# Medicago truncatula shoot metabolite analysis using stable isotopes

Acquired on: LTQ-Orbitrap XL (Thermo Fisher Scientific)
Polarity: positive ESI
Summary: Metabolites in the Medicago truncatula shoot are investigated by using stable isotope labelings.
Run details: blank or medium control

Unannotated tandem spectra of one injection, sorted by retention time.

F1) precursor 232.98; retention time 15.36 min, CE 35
#mass/charge	rel. int.
153.08	4
171.18	6
174.15	9
177.02	4
187.05	5
191.82	100
192.95	13
194.97	5
209.26	5
209.95	23
211.06	4
215.17	7
218.04	12

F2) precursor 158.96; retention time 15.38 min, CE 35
#mass/charge	rel. int.
91.01	28
96.97	100
106.98	7
112.92	6
114.14	7
114.93	21
116.94	12
118.04	20
129.01	11
131.16	4
137.97	6
141.10	7
146.93	9

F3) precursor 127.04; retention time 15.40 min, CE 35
#mass/charge	rel. int.
85.03	100

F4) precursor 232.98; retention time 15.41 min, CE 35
#mass/charge	rel. int.
153.10	7
174.27	7
177.10	4
191.85	100
195.02	7
209.91	29
215.06	6
217.97	17

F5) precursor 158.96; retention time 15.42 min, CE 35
#mass/charge	rel. int.
91.02	26
96.93	100
106.98	9
112.89	6
115.04	22
116.91	13
117.88	16
128.91	8
137.90	5
141.00	4
146.86	6

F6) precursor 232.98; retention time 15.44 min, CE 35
#mass/charge	rel. int.
153.00	6
171.23	10
174.19	13
176.97	6
187.09	8
191.25	24
191.90	100
192.94	17
194.96	7
209.05	5
209.88	29
210.91	6
215.13	10
218.09	19

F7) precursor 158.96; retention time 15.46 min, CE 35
#mass/charge	rel. int.
91.02	22
96.97	100
106.97	8
112.91	6
114.22	4
115.00	21
117.02	12
118.00	16
129.01	10
138.20	6
140.97	6
147.15	9

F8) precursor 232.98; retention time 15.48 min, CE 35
#mass/charge	rel. int.
153.08	5
171.25	7
174.15	11
176.97	6
187.09	6
191.16	19
191.95	100
193.02	16
194.93	8
209.81	40
210.97	6
215.10	11
217.98	18

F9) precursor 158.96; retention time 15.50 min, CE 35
#mass/charge	rel. int.
90.95	16
96.89	100
106.98	6
112.95	4
115.00	20
117.00	9
118.00	14
128.97	9
140.93	4
146.74	4

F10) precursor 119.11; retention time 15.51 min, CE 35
#mass/charge	rel. int.
59.98	33
69.12	22
75.01	4
87.75	4
90.99	41
97.78	15
98.53	79
101.08	7
105.52	6
107.41	100
110.01	42
116.32	8
118.78	28

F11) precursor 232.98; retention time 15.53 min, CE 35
#mass/charge	rel. int.
153.13	5
174.23	7
191.91	100
194.90	7
209.81	30
215.13	5
217.98	13

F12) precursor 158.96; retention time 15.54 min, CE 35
#mass/charge	rel. int.
90.92	18
96.94	100
106.94	7
112.95	6
114.92	20
116.96	10
117.95	13
128.93	9
131.03	4
137.97	5
146.79	6

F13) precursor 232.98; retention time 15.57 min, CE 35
#mass/charge	rel. int.
153.13	5
174.24	5
176.94	5
191.98	100
194.92	6
209.97	30
215.16	6
217.99	14

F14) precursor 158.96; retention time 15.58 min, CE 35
#mass/charge	rel. int.
90.94	21
96.91	100
106.99	8
113.00	5
114.14	5
114.93	20
116.97	11
118.01	15
128.87	10
131.09	5
141.07	5
147.22	7

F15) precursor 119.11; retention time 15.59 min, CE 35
#mass/charge	rel. int.
59.93	28
69.08	30
74.98	4
91.07	26
98.41	100
105.07	7
107.29	70
109.84	18
116.11	14
118.83	11

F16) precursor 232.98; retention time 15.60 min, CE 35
#mass/charge	rel. int.
171.18	6
174.15	10
176.91	6
187.13	6
191.17	16
191.94	100
192.97	16
194.90	8
209.06	4
209.91	30
210.93	6
215.10	9
217.93	18

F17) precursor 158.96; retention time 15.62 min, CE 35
#mass/charge	rel. int.
90.98	18
96.92	100
107.00	6
114.99	19
116.96	10
118.02	11
129.04	9
131.04	5

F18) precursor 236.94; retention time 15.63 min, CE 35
#mass/charge	rel. int.
86.08	12
87.12	6
177.18	5
179.21	5
195.91	58
208.18	8
209.18	5
213.89	17
218.98	100
221.11	12
222.29	7
237.02	29

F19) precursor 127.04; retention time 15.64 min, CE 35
#mass/charge	rel. int.
85.03	100

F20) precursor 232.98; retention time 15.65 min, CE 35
#mass/charge	rel. int.
153.01	5
174.22	7
176.93	4
187.10	4
191.89	100
194.97	6
209.92	27
215.26	5
217.91	15

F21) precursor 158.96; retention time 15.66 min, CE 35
#mass/charge	rel. int.
90.97	20
96.90	100
107.03	6
112.91	6
114.10	4
114.90	22
117.00	11
117.92	16
128.96	11
131.09	4
138.17	8
146.85	7
147.54	4

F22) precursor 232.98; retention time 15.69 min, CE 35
#mass/charge	rel. int.
153.08	4
174.18	8
176.96	5
191.92	100
194.94	6
209.82	33
215.14	6
218.09	17

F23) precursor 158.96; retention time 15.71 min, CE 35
#mass/charge	rel. int.
91.01	24
96.90	100
106.99	9
112.90	7
114.05	5
115.00	25
116.93	12
117.98	19
128.99	11
131.05	7
138.29	10
140.97	6
146.85	4

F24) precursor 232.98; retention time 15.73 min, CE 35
#mass/charge	rel. int.
153.03	4
174.14	10
177.02	6
187.15	4
191.98	100
194.99	6
209.86	33
215.05	8
217.97	16

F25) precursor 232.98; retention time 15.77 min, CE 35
#mass/charge	rel. int.
153.03	7
174.19	8
177.01	5
191.90	100
194.96	6
209.93	30
215.16	8
217.91	18

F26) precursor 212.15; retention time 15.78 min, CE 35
#mass/charge	rel. int.
166.00	4
168.12	8
171.05	19
179.11	13
180.14	49
189.00	7
191.83	4
194.12	55
195.15	100

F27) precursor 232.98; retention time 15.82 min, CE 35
#mass/charge	rel. int.
153.10	7
174.16	10
177.11	4
187.06	4
192.00	100
195.00	6
209.95	33
215.11	7
217.90	17

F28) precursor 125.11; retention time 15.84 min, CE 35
#mass/charge	rel. int.
84.93	100

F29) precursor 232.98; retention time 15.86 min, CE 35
#mass/charge	rel. int.
153.11	7
174.16	10
177.02	5
191.91	100
194.93	6
209.87	33
215.14	6
218.01	16

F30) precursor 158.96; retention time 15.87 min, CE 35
#mass/charge	rel. int.
90.97	27
96.93	100
107.00	11
113.01	5
114.21	5
115.04	21
117.02	12
117.89	12
128.98	11
131.09	5
138.16	8
141.08	5

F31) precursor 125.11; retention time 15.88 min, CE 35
#mass/charge	rel. int.
84.87	100

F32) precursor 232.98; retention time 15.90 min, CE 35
#mass/charge	rel. int.
153.03	6
174.17	9
176.87	5
191.91	100
194.88	7
209.95	31
214.97	8
217.94	15

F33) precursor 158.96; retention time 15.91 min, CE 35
#mass/charge	rel. int.
90.99	23
97.01	100
106.97	9
112.96	8
114.25	5
115.05	19
117.02	10
117.99	13
128.95	11
131.06	5
137.89	7
141.01	4
146.75	4

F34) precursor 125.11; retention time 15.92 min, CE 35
#mass/charge	rel. int.
84.89	100

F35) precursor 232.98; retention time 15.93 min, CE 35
#mass/charge	rel. int.
153.11	7
174.08	10
176.91	5
187.15	5
191.88	100
194.96	7
209.93	36
215.12	10
218.00	14

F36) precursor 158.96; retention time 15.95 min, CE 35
#mass/charge	rel. int.
91.01	18
96.91	100
106.98	7
112.93	5
114.94	19
116.91	9
117.91	13
128.88	10
130.96	4
146.85	5

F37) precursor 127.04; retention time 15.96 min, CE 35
#mass/charge	rel. int.
85.02	100

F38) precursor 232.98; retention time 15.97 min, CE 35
#mass/charge	rel. int.
153.06	7
174.16	9
187.16	5
192.00	100
194.93	5
209.89	33
215.14	8
218.01	16

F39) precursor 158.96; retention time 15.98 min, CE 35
#mass/charge	rel. int.
90.91	16
97.00	100
107.02	6
112.92	4
114.06	4
114.97	21
117.00	9
117.99	14
128.88	10
137.91	5
147.07	7

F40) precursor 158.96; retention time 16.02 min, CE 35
#mass/charge	rel. int.
91.00	20
96.88	100
107.01	6
113.00	5
114.88	22
116.97	11
118.04	15
129.03	10
146.85	7

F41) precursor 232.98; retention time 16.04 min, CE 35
#mass/charge	rel. int.
153.05	6
171.20	9
174.14	12
177.04	6
187.07	7
191.18	21
191.94	100
193.03	16
194.97	6
209.06	5
209.90	29
210.86	6
215.12	12
217.98	15

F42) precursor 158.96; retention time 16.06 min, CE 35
#mass/charge	rel. int.
91.03	19
96.90	100
107.00	6
112.94	4
114.21	5
114.98	19
116.90	10
117.94	15
128.92	10
138.23	6

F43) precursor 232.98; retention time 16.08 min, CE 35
#mass/charge	rel. int.
174.19	8
176.94	5
191.19	16
191.91	100
192.96	15
194.99	8
209.90	29
210.91	5
215.13	7
217.90	18

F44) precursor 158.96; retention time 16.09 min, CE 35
#mass/charge	rel. int.
91.00	18
96.96	100
106.89	7
112.93	5
114.98	23
116.93	9
117.87	14
128.85	7
131.12	5
141.06	5
146.90	6

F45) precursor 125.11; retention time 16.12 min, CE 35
#mass/charge	rel. int.
84.88	100

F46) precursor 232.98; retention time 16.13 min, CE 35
#mass/charge	rel. int.
174.11	10
176.98	5
191.90	100
194.90	7
209.86	32
215.19	6
217.88	16

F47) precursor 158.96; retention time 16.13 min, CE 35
#mass/charge	rel. int.
91.01	17
96.92	100
107.04	5
113.04	6
114.98	19
116.91	8
117.99	15
128.98	9
131.03	4
138.24	5
146.92	4

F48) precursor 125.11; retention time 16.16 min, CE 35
#mass/charge	rel. int.
84.89	100

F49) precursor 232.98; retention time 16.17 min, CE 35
#mass/charge	rel. int.
153.00	6
174.21	9
177.06	5
187.05	4
191.83	100
195.03	5
209.85	30
215.12	8
217.96	12

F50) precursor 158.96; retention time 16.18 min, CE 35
#mass/charge	rel. int.
90.96	24
96.93	100
107.00	9
112.91	6
114.14	4
114.90	17
116.93	12
117.93	17
128.97	10
131.08	5
141.11	5
146.92	4

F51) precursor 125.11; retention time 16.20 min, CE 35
#mass/charge	rel. int.
84.88	100

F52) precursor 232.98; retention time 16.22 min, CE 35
#mass/charge	rel. int.
153.10	5
174.25	8
177.05	5
191.94	100
194.97	6
209.95	31
215.23	9
218.01	16

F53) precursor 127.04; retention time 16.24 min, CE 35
#mass/charge	rel. int.
84.86	100

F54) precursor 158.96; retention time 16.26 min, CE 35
#mass/charge	rel. int.
91.04	17
96.90	100
107.02	6
112.96	5
114.96	18
116.93	9
117.99	14
128.90	11
137.95	4

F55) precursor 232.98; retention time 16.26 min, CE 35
#mass/charge	rel. int.
153.06	5
174.15	7
177.00	5
191.92	100
195.01	7
209.92	33
215.18	5
217.91	16

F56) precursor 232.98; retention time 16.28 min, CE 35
#mass/charge	rel. int.
153.07	7
171.20	9
174.18	15
177.01	5
186.99	8
191.20	20
191.95	100
193.01	18
195.01	9
209.17	6
209.96	28
210.90	7
215.06	12
218.06	14

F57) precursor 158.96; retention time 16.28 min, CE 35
#mass/charge	rel. int.
90.99	21
96.99	100
106.94	7
112.94	6
114.09	4
114.91	16
117.01	8
118.01	14
128.94	9
131.10	4
138.16	6
141.11	5

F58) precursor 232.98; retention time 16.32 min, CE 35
#mass/charge	rel. int.
153.15	5
174.17	9
176.97	5
187.13	4
191.90	100
194.95	7
209.92	29
215.18	7
217.94	13

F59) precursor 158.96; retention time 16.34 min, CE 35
#mass/charge	rel. int.
90.95	19
97.03	100
107.01	7
112.93	5
114.13	5
115.00	21
117.11	9
117.95	12
128.95	10
137.98	5
147.15	7

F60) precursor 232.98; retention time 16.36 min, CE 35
#mass/charge	rel. int.
153.04	5
171.17	9
174.18	11
177.01	4
187.04	5
191.82	100
192.95	16
194.93	7
209.81	31
211.07	6
215.09	8
218.04	12

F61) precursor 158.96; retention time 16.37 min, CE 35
#mass/charge	rel. int.
90.93	18
96.87	100
107.06	8
112.98	5
114.17	5
114.97	20
116.92	8
117.96	15
128.98	8
131.05	4
137.99	4
147.21	5

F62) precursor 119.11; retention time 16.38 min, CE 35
#mass/charge	rel. int.
60.00	36
68.98	29
91.10	23
98.40	100
99.03	13
101.01	6
107.35	62
108.16	8
109.38	7
110.04	28
116.25	8
118.96	16

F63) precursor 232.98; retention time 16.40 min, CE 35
#mass/charge	rel. int.
171.17	6
174.19	7
177.01	6
191.16	16
191.95	100
193.08	15
194.89	7
209.31	5
209.94	27
210.98	5
215.16	8
217.94	19

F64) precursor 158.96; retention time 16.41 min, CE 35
#mass/charge	rel. int.
90.94	16
96.97	100
107.01	5
114.82	21
116.92	8
117.98	12
128.88	10
146.96	5

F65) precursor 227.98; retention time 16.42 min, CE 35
#mass/charge	rel. int.
186.97	100
209.28	12
210.31	6
211.19	7

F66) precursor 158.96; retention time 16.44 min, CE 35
#mass/charge	rel. int.
90.93	7
96.91	33
106.95	55
114.94	6
116.12	7
116.96	100
117.92	5
137.62	8
146.46	7

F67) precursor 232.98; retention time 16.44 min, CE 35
#mass/charge	rel. int.
153.03	5
174.14	7
177.10	4
191.84	100
195.02	6
209.91	33
215.18	6
218.01	15

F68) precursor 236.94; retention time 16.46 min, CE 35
#mass/charge	rel. int.
86.11	13
87.11	8
177.09	5
190.97	5
194.17	7
195.26	7
195.94	66
208.18	7
213.77	23
218.40	7
219.05	100
221.19	11
222.21	16
236.93	31

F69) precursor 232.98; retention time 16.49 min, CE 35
#mass/charge	rel. int.
153.03	6
174.17	11
177.00	5
191.84	100
194.95	6
209.91	32
215.09	5
217.88	15

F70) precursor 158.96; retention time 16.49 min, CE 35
#mass/charge	rel. int.
91.01	14
96.90	100
107.04	6
112.92	6
115.03	20
116.90	11
118.04	14
129.03	10
138.26	8
141.00	6
147.37	4

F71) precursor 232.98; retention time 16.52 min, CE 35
#mass/charge	rel. int.
153.04	4
174.28	8
176.90	5
191.90	100
194.91	7
209.86	31
215.14	5
217.94	15

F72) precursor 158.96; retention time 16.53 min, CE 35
#mass/charge	rel. int.
90.96	21
96.93	100
106.95	6
112.91	5
114.07	4
115.01	20
117.03	11
117.90	13
128.97	11
138.19	7
147.18	9

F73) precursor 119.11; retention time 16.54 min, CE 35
#mass/charge	rel. int.
59.98	31
69.05	11
88.01	4
91.04	34
98.46	100
101.03	7
104.09	5
107.26	82
110.08	19
116.39	9
119.00	25

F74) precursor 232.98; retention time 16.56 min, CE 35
#mass/charge	rel. int.
153.02	4
174.22	8
191.90	100
194.93	5
209.94	34
215.25	5
217.97	17

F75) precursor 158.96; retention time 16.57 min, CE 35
#mass/charge	rel. int.
90.89	18
96.88	100
106.95	7
112.97	6
114.88	21
116.91	10
118.03	14
128.94	8
138.00	4
141.07	5

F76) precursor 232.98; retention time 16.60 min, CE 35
#mass/charge	rel. int.
174.18	6
176.96	5
191.93	100
194.92	6
209.83	29
218.00	13

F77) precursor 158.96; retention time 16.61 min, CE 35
#mass/charge	rel. int.
90.95	23
96.89	100
106.94	5
112.95	6
114.01	5
115.02	17
116.94	10
117.93	17
128.95	9
131.11	7
138.25	6

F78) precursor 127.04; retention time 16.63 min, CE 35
#mass/charge	rel. int.
85.02	100

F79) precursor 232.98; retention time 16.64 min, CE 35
#mass/charge	rel. int.
153.05	4
174.16	8
176.97	5
191.92	100
194.95	6
209.98	30
215.13	7
217.99	17

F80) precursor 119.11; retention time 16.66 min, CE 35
#mass/charge	rel. int.
59.98	23
68.98	12
90.99	23
98.45	100
107.33	69
109.92	32
116.10	9
118.94	5

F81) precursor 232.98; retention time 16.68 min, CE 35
#mass/charge	rel. int.
153.04	5
174.14	10
191.90	100
194.87	6
209.94	32
215.14	7
217.90	17

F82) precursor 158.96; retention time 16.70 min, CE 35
#mass/charge	rel. int.
76.91	4
90.93	20
96.94	100
106.95	6
112.99	6
114.91	18
116.96	9
118.00	16
129.00	9
131.02	4
137.95	5
147.15	8

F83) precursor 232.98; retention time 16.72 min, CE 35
#mass/charge	rel. int.
153.11	7
174.28	9
191.91	100
194.96	8
209.93	34
215.12	6
217.97	14

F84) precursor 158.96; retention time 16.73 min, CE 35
#mass/charge	rel. int.
90.92	25
97.00	100
106.85	6
113.00	5
114.11	4
115.03	19
116.99	12
117.90	15
128.94	10
131.08	5
138.11	6
147.26	5

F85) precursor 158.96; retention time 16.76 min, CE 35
#mass/charge	rel. int.
76.97	4
90.97	22
96.99	100
106.97	8
112.98	6
114.23	4
114.89	20
116.93	11
118.01	17
128.98	9
130.98	4
141.13	5
146.86	6

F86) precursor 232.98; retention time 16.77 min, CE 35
#mass/charge	rel. int.
152.97	6
174.22	9
176.95	5
191.93	100
194.95	8
209.92	34
215.09	7
218.02	18

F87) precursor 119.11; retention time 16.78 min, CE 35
#mass/charge	rel. int.
59.98	38
69.05	21
75.00	5
91.03	41
98.41	100
99.02	8
101.12	9
101.95	5
107.31	85
108.11	11
109.93	29
116.36	7
119.05	16

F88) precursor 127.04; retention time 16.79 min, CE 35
#mass/charge	rel. int.
84.93	100

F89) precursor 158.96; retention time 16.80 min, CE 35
#mass/charge	rel. int.
76.99	4
90.90	22
96.87	100
107.01	8
112.90	7
114.90	21
117.00	11
117.94	14
129.03	10
130.98	4
138.25	5
147.27	5

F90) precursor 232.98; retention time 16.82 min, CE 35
#mass/charge	rel. int.
153.07	5
174.13	9
177.00	6
191.85	100
195.01	6
209.82	30
215.23	6
218.09	16

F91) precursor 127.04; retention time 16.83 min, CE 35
#mass/charge	rel. int.
84.87	100
